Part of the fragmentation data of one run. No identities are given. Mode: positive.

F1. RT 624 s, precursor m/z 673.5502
179.0623 (26), 310.2654 (28), 417.3036 (537), 418.3066 (155), 558.3751 (40), 670.5020 (148), 671.5017 (131), 673.5498 (999)

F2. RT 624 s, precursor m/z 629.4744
371.2118 (999), 372.2160 (238), 373.2247 (82), 626.5362 (43), 627.4586 (253), 629.4749 (361)

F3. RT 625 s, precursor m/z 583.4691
323.1876 (53), 324.1927 (72), 325.2047 (360), 326.2078 (104), 327.2203 (614), 328.2215 (120), 329.2363 (363), 330.2388 (57), 580.4423 (153), 581.4518 (999), 583.4668 (898)

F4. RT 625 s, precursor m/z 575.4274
317.1629 (215), 317.1975 (65), 318.1654 (53), 320.2463 (267), 321.1711 (55), 321.2490 (49), 323.1879 (206), 572.4663 (72), 573.4130 (999), 575.4265 (290)

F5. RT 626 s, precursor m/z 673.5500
179.0616 (28), 310.2656 (42), 374.2655 (31), 415.2425 (22), 417.3029 (497), 418.3057 (129), 563.3503 (28), 670.5032 (48), 671.4871 (376), 673.5482 (999)

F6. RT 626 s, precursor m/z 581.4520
133.0784 (43), 262.2387 (40), 323.1877 (356), 324.1913 (85), 325.2037 (292), 326.2083 (62), 327.1871 (45), 327.2203 (194), 328.2259 (41), 329.2348 (38), 578.4240 (221), 578.5001 (120), 579.4372 (921), 581.4521 (999)

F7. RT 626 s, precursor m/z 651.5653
85.0003 (74), 115.0619 (999), 116.0652 (94), 121.0752 (55), 141.0457 (79), 157.0800 (61), 173.0770 (49), 189.1454 (62), 266.1614 (58), 317.2368 (63), 318.2369 (61), 332.2455 (186), 333.2477 (60), 350.2335 (61), 359.2964 (110), 360.3017 (48), 371.2138 (65), 377.3084 (477), 378.3125 (136), 392.2709 (77), 395.2473 (108), 395.3192 (629), 396.2494 (343), 396.3214 (262), 397.2578 (63), 574.4795 (150), 575.4838 (55), 584.5014 (111), 588.4958 (378), 589.4958 (160), 608.4179 (206), 609.4224 (60), 648.5103 (244), 649.4204 (47), 649.5018 (159), 649.5349 (182)

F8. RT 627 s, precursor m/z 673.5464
123.0947 (18), 124.0196 (14), 135.0943 (12), 147.0964 (22), 149.1111 (16), 161.1106 (17), 175.1276 (14), 179.0598 (12), 350.2962 (12), 375.2454 (22), 381.3470 (30), 400.2791 (13), 417.3034 (230), 418.3047 (57), 563.3540 (19), 670.5057 (37), 671.4868 (278), 673.5424 (999)

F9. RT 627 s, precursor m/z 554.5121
95.0583 (114), 97.0745 (68), 105.0435 (87), 107.0585 (60), 119.0615 (73), 121.0768 (90), 123.0927 (118), 133.0784 (83), 135.0942 (135), 142.1001 (76), 145.0801 (101), 147.0959 (87), 157.0800 (112), 159.0970 (66), 171.0983 (80), 173.1143 (113), 185.1134 (62), 187.1321 (59), 189.1455 (66), 211.1348 (60), 266.2722 (178), 267.1983 (107), 272.2474 (71), 276.2577 (365), 277.2588 (315), 280.2521 (999), 281.2574 (161), 284.2843 (175), 298.2621 (667), 299.1875 (105), 299.2664 (211), 301.2009 (64), 538.5175 (271), 539.5190 (68), 551.6243 (112), 552.6151 (67)

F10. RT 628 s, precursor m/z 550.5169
95.0586 (57), 105.0426 (44), 109.0761 (63), 133.0781 (49), 147.0958 (65), 256.2507 (168), 259.2314 (59), 276.2562 (999), 277.2612 (211), 280.2505 (156), 294.2702 (126), 298.2628 (106)

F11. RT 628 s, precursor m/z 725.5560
135.0939 (14), 201.1510 (14), 337.2618 (23), 467.2724 (14), 467.3446 (13), 469.2505 (13), 469.3114 (324), 470.3120 (89), 471.3190 (31), 593.5092 (23), 722.5779 (19), 723.5695 (52), 725.5562 (999)

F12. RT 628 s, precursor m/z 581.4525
121.0778 (45), 145.0784 (36), 262.2411 (64), 298.2613 (42), 323.1891 (286), 324.1928 (61), 325.2049 (256), 326.2092 (63), 327.1822 (42), 327.2199 (197), 328.2216 (46), 329.2404 (72), 474.3074 (38), 564.5334 (43), 578.4374 (44), 578.5071 (47), 579.4357 (849), 581.4535 (999)

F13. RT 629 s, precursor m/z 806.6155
184.0542 (15), 803.6047 (5), 806.6154 (999)

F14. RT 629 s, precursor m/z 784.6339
259.2290 (157), 260.2328 (55), 276.2572 (999), 277.2606 (188), 294.2685 (107), 328.3118 (166), 329.3177 (44), 424.3742 (156), 425.3756 (51), 586.5547 (347), 587.5591 (153), 588.5677 (97), 604.5664 (196), 605.5709 (84), 766.6198 (112), 767.6257 (63)

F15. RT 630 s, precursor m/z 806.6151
184.0554 (10), 496.3194 (8), 806.6146 (999)

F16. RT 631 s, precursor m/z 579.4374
323.1884 (999), 324.1917 (223), 325.2033 (134), 577.4237 (74), 579.4373 (843)

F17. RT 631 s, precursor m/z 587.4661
107.0622 (88), 109.0747 (90), 121.0769 (137), 135.0960 (107), 147.0954 (122), 157.0824 (147), 159.0954 (178), 161.0749 (104), 171.0969 (115), 173.0775 (103), 173.1141 (163), 183.0975 (194), 185.1134 (121), 187.0931 (105), 189.1090 (107), 197.1152 (154), 211.1339 (130), 215.1274 (222), 225.1158 (128), 227.1282 (147), 253.1812 (393), 254.1840 (97), 263.1662 (143), 271.1920 (190), 281.1783 (526), 282.1808 (104), 299.1911 (788), 300.1903 (153), 328.2219 (91), 329.1984 (177), 329.2361 (201), 331.2170 (180), 333.2296 (139), 584.4667 (638), 585.4753 (999), 587.4624 (848)

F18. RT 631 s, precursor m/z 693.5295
124.0182 (16), 125.0228 (6), 126.0179 (8), 130.0074 (5), 152.0495 (13), 165.1104 (6), 173.1156 (6), 289.2328 (5), 317.2393 (22), 324.2800 (9), 325.2822 (9), 333.1979 (7), 335.2492 (18), 347.2093 (6), 353.2188 (5), 374.2969 (35), 375.2968 (12), 376.3138 (7), 411.2644 (33), 412.2662 (8), 434.3073 (6), 436.2807 (11), 437.2873 (7), 438.2968 (60), 439.3038 (15), 440.3020 (6), 545.4847 (11), 630.5427 (90), 631.5485 (42), 632.5542 (10), 633.5485 (12), 651.4896 (7), 690.5355 (12), 691.4697 (9), 691.5264 (17), 693.5294 (999)

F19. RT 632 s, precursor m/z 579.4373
323.1886 (999), 324.1917 (229), 325.2022 (77), 579.4372 (562)

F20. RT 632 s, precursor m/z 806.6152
184.0537 (14), 496.3217 (5), 803.5981 (15), 804.5981 (7), 806.6155 (999)

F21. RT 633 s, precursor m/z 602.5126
107.0592 (74), 109.0755 (88), 119.0616 (71), 121.0769 (57), 131.0618 (47), 133.0782 (120), 135.0940 (48), 147.0958 (148), 151.0541 (61), 159.0964 (98), 161.1123 (80), 173.1138 (96), 175.1288 (49), 179.0891 (61), 179.1239 (77), 185.1145 (45), 187.1294 (49), 189.1470 (103), 193.1027 (45), 199.1307 (84), 213.1481 (76), 245.1364 (71), 255.1960 (223), 273.2099 (66), 283.1941 (49), 285.2115 (46), 301.2050 (134), 303.2213 (88), 343.2163 (331), 344.2165 (92), 345.2316 (368), 346.2394 (77), 539.4417 (49), 541.4503 (71), 599.4636 (999), 600.4667 (432)

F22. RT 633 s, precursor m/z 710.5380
454.2924 (485), 455.2952 (149), 456.2931 (41), 707.5555 (31), 708.5618 (34), 710.5386 (999)

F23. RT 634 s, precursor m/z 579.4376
323.1888 (999), 324.1920 (228), 325.2028 (105), 579.4370 (468)

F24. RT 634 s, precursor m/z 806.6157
109.0765 (7), 115.0860 (7), 128.1255 (6), 147.0965 (9), 149.1094 (7), 163.0941 (8), 173.1061 (8), 184.0570 (28), 185.1008 (7), 197.0571 (6), 197.2137 (6), 210.1710 (12), 243.1944 (6), 247.1514 (12), 333.1927 (7), 340.1882 (9), 376.2494 (7), 388.2360 (6), 533.3576 (7), 676.5691 (8), 677.5664 (6), 739.5834 (6), 767.6397 (6), 771.5546 (7), 802.5856 (6), 802.9006 (7), 803.5137 (9), 803.6073 (51), 804.6095 (22), 806.6146 (999)

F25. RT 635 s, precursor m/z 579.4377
323.1881 (695), 324.1923 (209), 325.2042 (527), 326.2091 (86), 577.4216 (55), 579.4370 (999)

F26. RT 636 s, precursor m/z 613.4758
294.2681 (52), 309.2091 (173), 310.2122 (43), 327.2196 (37), 353.1991 (78), 354.2030 (112), 355.2181 (251), 356.2205 (66), 357.2324 (290), 358.2434 (52), 359.2228 (69), 359.2462 (72), 551.4371 (43), 553.4583 (50), 557.4523 (47), 610.4537 (193), 611.4628 (752), 613.4777 (999)

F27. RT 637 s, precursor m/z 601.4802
179.1231 (18), 343.2168 (37), 345.2321 (272), 346.2345 (55), 598.4811 (15), 599.4666 (110), 601.4796 (999)

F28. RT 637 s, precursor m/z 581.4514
323.1888 (349), 324.1918 (64), 325.2048 (999), 326.2075 (219), 327.2166 (71), 579.4385 (542), 581.4496 (998)

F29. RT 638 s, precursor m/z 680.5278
360.2792 (135), 361.2835 (41), 362.2948 (41), 399.2422 (36), 424.2803 (335), 425.2826 (97), 426.2821 (18), 545.4841 (16), 613.5405 (23), 616.5267 (307), 617.5312 (95), 618.5316 (33), 677.5324 (76), 678.5365 (31), 680.5266 (999)

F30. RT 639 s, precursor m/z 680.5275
360.2797 (142), 362.2920 (44), 423.3040 (27), 424.2802 (384), 425.2846 (94), 426.2813 (22), 427.2784 (16), 545.4902 (17), 613.5326 (24), 616.5281 (286), 617.5297 (138), 618.5399 (22), 677.5353 (98), 678.5354 (41), 680.5264 (999)

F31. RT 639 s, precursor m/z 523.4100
121.0769 (15), 123.0924 (17), 131.0627 (25), 133.0753 (19), 145.0809 (14), 147.0979 (20), 167.0862 (13), 175.1265 (14), 181.0644 (13), 189.1453 (13), 249.1005 (13), 264.2573 (24), 267.1582 (306), 268.1659 (31), 268.1935 (21), 268.2895 (15), 282.2795 (12), 520.4475 (16), 520.5089 (13), 521.2577 (24), 521.3688 (16), 523.4088 (999)

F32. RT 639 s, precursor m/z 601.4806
343.2150 (20), 345.2322 (259), 346.2350 (57), 347.1881 (11), 598.4564 (14), 598.4893 (14), 599.4639 (74), 601.4804 (999)

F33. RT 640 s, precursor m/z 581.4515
323.1886 (999), 324.1912 (232), 325.2041 (171), 326.2079 (50), 327.2189 (69), 579.4371 (245), 581.4525 (384)

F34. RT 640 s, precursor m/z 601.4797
179.1252 (11), 343.2167 (12), 345.2325 (260), 346.2363 (66), 598.4578 (11), 599.4668 (40), 601.4803 (999)

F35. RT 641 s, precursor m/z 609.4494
351.1858 (54), 353.2005 (999), 354.2040 (230), 355.2139 (75), 607.4327 (109), 609.4476 (165)

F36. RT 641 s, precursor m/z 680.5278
84.9997 (32), 124.0628 (19), 137.1113 (22), 138.0282 (27), 139.0370 (20), 157.0784 (16), 195.1558 (16), 320.2822 (21), 359.2959 (28), 360.2799 (180), 361.2830 (32), 362.2933 (59), 383.2295 (20), 384.3664 (18), 422.2977 (37), 423.3002 (55), 424.2817 (364), 425.2877 (119), 426.2778 (30), 427.3063 (22), 591.4816 (18), 600.5323 (18), 611.4664 (28), 613.5274 (37), 614.5336 (23), 616.5271 (341), 617.5306 (157), 618.5314 (26), 621.4920 (25), 623.4673 (21), 624.4728 (21), 677.4503 (29), 677.5351 (213), 678.4626 (36), 678.5496 (88), 680.5269 (999)

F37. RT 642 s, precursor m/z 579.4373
323.1884 (999), 324.1920 (262), 325.2026 (54), 579.4380 (75)

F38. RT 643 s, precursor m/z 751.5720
184.0535 (8), 307.2888 (7), 323.1903 (6), 324.1927 (6), 361.2641 (18), 438.2946 (7), 469.3101 (33), 470.3137 (7), 495.3372 (5), 597.4504 (7), 630.5422 (7), 694.5480 (50), 695.5435 (20), 709.5291 (7), 748.6341 (12), 749.5605 (11), 751.5714 (999)

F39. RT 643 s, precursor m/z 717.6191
90.0090 (42), 108.0223 (250), 323.1890 (55), 334.3020 (50), 352.3128 (999), 353.3156 (257), 398.3026 (82), 416.3140 (979), 417.3160 (297), 418.3158 (58)

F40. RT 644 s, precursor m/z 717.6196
108.0222 (223), 334.3006 (40), 352.3129 (999), 353.3164 (258), 398.3016 (84), 416.3137 (879), 417.3165 (274), 418.3129 (56)

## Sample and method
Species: Sarcophyton glaucum
MS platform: maXis
Extract: dichloromethane-methanol (1:1)
Genotype: clade F
Material: soft coral tissue, dried
Latitude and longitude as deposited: 7.18 N, 134.36 E
Method: C18 reverse phase, ESI positive, maXis
Study: Sarcophyton coral samples from Palau
Accession: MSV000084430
